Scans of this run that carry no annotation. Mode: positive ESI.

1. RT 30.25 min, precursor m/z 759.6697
strong (>30%): 683.6853 701.7159
medium (5-30%): 665.6707
weak (<5%): 702.4780 741.8282

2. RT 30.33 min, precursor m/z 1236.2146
strong (>30%): 663.6711 1218.3131
medium (5-30%): 553.6252 555.7398 609.6386 627.7212 629.6772 645.6533 665.6049 1200.2019 1217.6726
weak (<5%): 551.5822 569.7324 571.6906

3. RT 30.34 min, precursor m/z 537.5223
strong (>30%): 267.1576 311.3047 469.3695 519.3315 520.1915
medium (5-30%): 123.0663 125.1352 127.1402 137.0359 141.0849 151.1345 155.1103 165.1096 169.1813 183.1852 197.0850 207.1695 211.2077 235.2221 249.2536 253.1035 271.1200 281.3003 282.0752 297.2889 467.5504 468.3730 477.3419 478.3077 481.2069 504.2445 509.1264 521.1533 525.1019 527.9377 529.1351

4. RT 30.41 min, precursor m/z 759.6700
strong (>30%): 665.6208 683.6473 701.6294
weak (<5%): 702.3125 741.7394

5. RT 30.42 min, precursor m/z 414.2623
strong (>30%): 395.3289 396.2984 397.2787
medium (5-30%): 109.0453 215.9696
weak (<5%): 135.0900 177.1407 201.1342 217.0381 235.1852 241.2082 255.2274 256.2553 269.2485 273.1490 284.1791 287.2385 297.3427 301.2300 311.2995 315.2374 329.4095 355.0912

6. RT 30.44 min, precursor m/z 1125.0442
strong (>30%): 99.0914 121.1005 126.8968 149.1310 422.1284 616.1343 634.8534 655.6932 679.1611 745.5718 757.2418 911.8044 941.6827 948.8340 955.2997 958.4274 1049.9108 1099.2144

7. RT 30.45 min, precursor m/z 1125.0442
strong (>30%): 1107.0245
medium (5-30%): 967.4273 1056.5988 1066.8499 1089.0800 1089.9991 1093.7948 1107.8402
weak (<5%): 407.3556 461.3300 529.5647 623.9569 712.5985 825.0933 827.5265 836.9501 867.7117 868.9708 869.9833 870.8950 872.8188 882.9045 886.9608 897.0167 988.8282 1019.4930 1023.7192 1051.3938 1055.4125 1064.9241 1079.0380 1081.5732 1091.2668 1092.8551 1096.2450 1116.3132

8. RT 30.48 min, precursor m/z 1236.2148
strong (>30%): 663.6759 1218.1533
medium (5-30%): 553.6624 555.6536 571.5743 609.6820 627.6345 629.5642 645.6349 665.6414 1200.2357
weak (<5%): 551.6411 569.5650 589.6553 591.5792 611.6516 647.7362 662.6646 957.6434 970.0029 1144.3561 1218.9948

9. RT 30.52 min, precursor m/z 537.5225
strong (>30%): 141.1477 155.1018 211.1524 249.2625 267.2268 311.2594 469.3060 518.7480 519.4296 520.3128
medium (5-30%): 111.1076 123.1353 125.0922 127.1455 137.0935 151.1560 165.1705 169.1891 179.2305 183.1773 271.2646 281.1011 282.1024 283.2576 297.3562 313.1709 401.2617 468.3201 481.2281 501.3666 504.1028 512.9688 521.2349 523.1829 525.2972 528.0562

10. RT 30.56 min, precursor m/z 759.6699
strong (>30%): 683.6507 701.6525
medium (5-30%): 665.6553
weak (<5%): 702.5527 741.7189

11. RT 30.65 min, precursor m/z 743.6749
strong (>30%): 667.6167 685.6445
medium (5-30%): 674.3443 724.8765 725.9877
weak (<5%): 668.3949 675.4640 687.1052 707.6233

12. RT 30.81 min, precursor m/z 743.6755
strong (>30%): 667.6102 685.6547
medium (5-30%): 674.3330 685.0226 724.8903 725.6751 726.5032
weak (<5%): 675.4548 686.4058 707.6789

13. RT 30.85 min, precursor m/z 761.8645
strong (>30%): 703.8365

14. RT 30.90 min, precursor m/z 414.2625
strong (>30%): 395.3353 396.3027 397.2727
medium (5-30%): 216.0188
weak (<5%): 109.1340 200.0653 217.0543 219.1643 255.1968 259.1863 269.2469 271.2119 273.1748 283.2339 287.2573 297.2258 301.3022 302.2116 312.3225 343.3320 386.2843

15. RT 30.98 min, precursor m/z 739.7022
strong (>30%): 681.6991
weak (<5%): 608.7981 663.7781 682.4129 721.6640

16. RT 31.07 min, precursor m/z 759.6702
strong (>30%): 665.7032 683.6729 701.6636
weak (<5%): 702.7383 741.7380

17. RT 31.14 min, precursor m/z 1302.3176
strong (>30%): 743.7357 1228.2209 1284.3137
medium (5-30%): 557.6481 613.6631 615.6116 651.6528 669.7347 707.6794 725.6886 1210.3840 1266.3789 1285.2252
weak (<5%): 575.6752 597.7402 631.7274 633.7097 671.7779 687.7488 689.8088 856.8775 857.7502 1226.1946 1246.2634 1248.5599

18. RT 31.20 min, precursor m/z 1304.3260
strong (>30%): 1286.2062
medium (5-30%): 616.7673 651.6564 652.6650 653.7675 670.8118 708.6999 725.6887 726.7409 727.7326 743.7523 744.7247 745.8085 1212.3359 1229.5901 1230.3883 1268.3926 1287.0908
weak (<5%): 575.5215 614.7303 615.6809 617.7084 633.7906 669.7343 671.6563 689.7682 690.7378 707.8190 709.7080 890.3469 1228.0906 1246.0753 1247.4023 1248.3218 1250.3424 1272.1080

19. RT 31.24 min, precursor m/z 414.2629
strong (>30%): 395.3410 396.2498 397.2522
medium (5-30%): 97.0453 109.1489 216.0981
weak (<5%): 123.0954 173.0475 235.1842 241.1966 242.1319 255.2238 256.1481 259.1780 283.2333 287.2170 297.2903 353.8043 357.2610

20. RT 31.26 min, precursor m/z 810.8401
strong (>30%): 810.8408
weak (<5%): 809.8379 810.3341 810.4059 810.4736 810.5413 811.1388 811.2020 811.2740

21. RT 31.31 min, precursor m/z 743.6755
strong (>30%): 667.6068 685.6121
medium (5-30%): 674.3571 724.9537 725.7109
weak (<5%): 675.3547 686.5327 726.4951

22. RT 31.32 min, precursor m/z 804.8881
strong (>30%): 300.3252 804.8878
medium (5-30%): 296.3304
weak (<5%): 272.2941 282.3147 301.3287 328.3568 786.8766

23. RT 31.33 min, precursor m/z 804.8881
strong (>30%): 300.3041 786.9708
medium (5-30%): 282.2730 787.8384

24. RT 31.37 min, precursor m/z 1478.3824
strong (>30%): 1478.2848

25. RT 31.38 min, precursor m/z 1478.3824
strong (>30%): 1461.3878 1462.3607
medium (5-30%): 1460.4393

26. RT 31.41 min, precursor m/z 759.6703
strong (>30%): 683.6451 701.6367
medium (5-30%): 665.6469
weak (<5%): 702.4589

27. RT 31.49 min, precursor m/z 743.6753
strong (>30%): 667.6909 685.5939
medium (5-30%): 667.0764 674.3452 725.4421
weak (<5%): 675.4306 686.2867 726.5203

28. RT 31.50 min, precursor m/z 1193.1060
strong (>30%): 1176.1924
medium (5-30%): 924.0070 1134.2209 1135.9547 1158.0430 1159.0139 1162.0024 1175.4741 1177.0841 1184.7081
weak (<5%): 763.6415 765.7592 797.8471 863.8451 882.2762 899.6817 913.8882 920.6957 927.8093 937.9599 1025.4487 1036.2264 1039.5610 1062.1685 1091.9050 1106.3900 1107.8556 1120.3254 1142.1440 1148.9570 1150.0507 1163.1458 1163.8859 1166.1021 1185.3629 1189.2963

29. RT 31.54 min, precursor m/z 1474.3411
strong (>30%): 1457.1675 1458.0731
medium (5-30%): 760.6475 853.5142 913.1744 930.0602 991.7158 1010.4688 1065.8287 1078.0242 1171.4276 1192.0594 1219.7098 1222.1531 1240.8884 1311.1501 1346.0837 1357.6738 1386.9054 1406.8817 1414.8999 1415.8650 1417.6079 1421.5580 1438.8583 1439.7906 1442.6685 1443.7477 1445.8262 1466.2751
weak (<5%): 752.7802 882.9395 901.7040 1189.2155 1408.1337 1431.3489

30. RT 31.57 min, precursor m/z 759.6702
strong (>30%): 384.3251 401.3516
medium (5-30%): 184.0724 665.5971
weak (<5%): 95.1014 102.1274 119.8850 167.9584 205.2160 236.1416 249.0806 249.0883 268.1483 295.2229 318.1654 319.1915 338.3835 355.3039 415.7547 486.5745 563.4219 756.3929

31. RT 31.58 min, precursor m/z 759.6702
strong (>30%): 665.6670 683.6531 701.6300
weak (<5%): 702.2560

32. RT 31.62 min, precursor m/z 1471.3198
strong (>30%): 1427.4402 1453.3762 1454.3088
medium (5-30%): 328.2773 381.3310 565.5421 657.5092 821.8842 828.3446 862.9956 891.7997 895.8495 938.6926 977.8458 1003.8988 1042.7885 1055.3751 1061.9828 1134.1068 1181.7909 1205.0336 1218.1550 1219.4315 1268.4100 1278.0386 1293.2096 1348.5679 1384.9912 1402.7365 1410.9335 1413.3623 1425.4945 1435.4833 1448.7430 1452.4923 1463.2203

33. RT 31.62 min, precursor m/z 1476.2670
strong (>30%): 1476.2732
weak (<5%): 1475.3132 1475.4325 1475.6180 1475.8304

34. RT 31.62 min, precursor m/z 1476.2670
strong (>30%): 1476.5542

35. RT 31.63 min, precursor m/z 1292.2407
strong (>30%): 701.6884 737.7380 1218.2509 1274.2672
medium (5-30%): 551.6907 553.6655 555.6401 569.6119 609.6489 611.6313 627.7216 629.7104 645.7346 647.6812 663.7438 665.7320 683.7167 685.7475 703.7802 719.7203 721.8252 1200.3292 1236.2894 1238.3456 1256.3069
weak (<5%): 567.6464 571.5184 591.6508 593.7244 607.6760 625.7267 641.7930 643.7479 699.6247 739.7585 1275.1615

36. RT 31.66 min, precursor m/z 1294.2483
strong (>30%): 1220.3176 1276.2611
medium (5-30%): 551.7468 552.7068 553.6453 554.6532 555.7015 609.6478 610.7358 611.6791 612.7164 627.6797 628.7621 629.7371 630.6567 645.7612 646.7644 647.7756 665.7394 684.7654 685.7375 686.7501 701.7056 702.8329 703.7339 719.8163 720.7161 721.7461 737.6757 738.7598 739.7568 880.5074 1202.3175 1238.3013 1240.3256 1258.3929

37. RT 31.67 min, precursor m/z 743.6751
strong (>30%): 667.6262 685.6395
medium (5-30%): 674.3416 725.6478
weak (<5%): 675.4078 724.8503 726.6292

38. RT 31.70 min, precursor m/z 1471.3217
strong (>30%): 746.7593 1455.0862
medium (5-30%): 494.2631 507.4142 666.1200 733.6475 745.8510 747.6356 780.4680 786.9463 841.8434 873.0297 950.7783 959.8579 1000.8584 1045.9835 1059.6605 1102.3666 1141.7097 1161.2936 1186.3311 1187.2987 1214.1378 1247.0093 1311.2523 1335.4727 1355.1368 1356.6537 1397.2155 1399.2544 1412.6208 1414.2620 1437.6434 1456.2170
weak (<5%): 974.2753 1028.3048

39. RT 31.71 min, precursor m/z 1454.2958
strong (>30%): 847.3163 1437.3937 1438.2493
medium (5-30%): 617.8093 637.5538 697.4319 848.0128 921.1592 938.1796 970.6848 1013.5570 1026.8710 1082.1033 1120.2427 1142.2521 1169.1171 1169.8864 1173.1243 1176.8226 1207.6079 1314.3539 1316.3264 1376.2753 1379.1261 1384.7764 1390.6827 1394.6689 1396.6501 1410.4504 1411.4553 1419.0797 1419.7802 1428.3768 1434.2452 1436.5322 1446.2716

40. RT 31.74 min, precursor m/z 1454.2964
strong (>30%): 1454.2928
medium (5-30%): 847.1421 1040.1112 1209.2968 1394.3380 1418.5173 1435.9170 1436.8964
weak (<5%): 818.1230 885.9694 998.8177 1024.6613 1025.6748 1026.7892 1027.9856 1053.7880 1078.3250 1162.1428 1183.3746 1188.0350 1201.2755 1215.0983 1219.6030 1224.5164 1316.9972 1325.0007 1356.3972 1385.7493 1388.3571 1389.3011 1395.9834 1410.4016 1412.0636 1413.4033 1423.1002 1437.6492

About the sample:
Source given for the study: soil microbial community
MS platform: LTQ Orbitrap Velos Pro
Preparation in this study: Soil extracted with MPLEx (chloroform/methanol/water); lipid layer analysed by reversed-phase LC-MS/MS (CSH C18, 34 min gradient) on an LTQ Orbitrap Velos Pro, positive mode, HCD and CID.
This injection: time: 0 min after wet-up; treatment: dry soil, no rewetting; method: LC-MS/MS positive mode, reversed-phase lipidomics; material: arid grassland soil
Data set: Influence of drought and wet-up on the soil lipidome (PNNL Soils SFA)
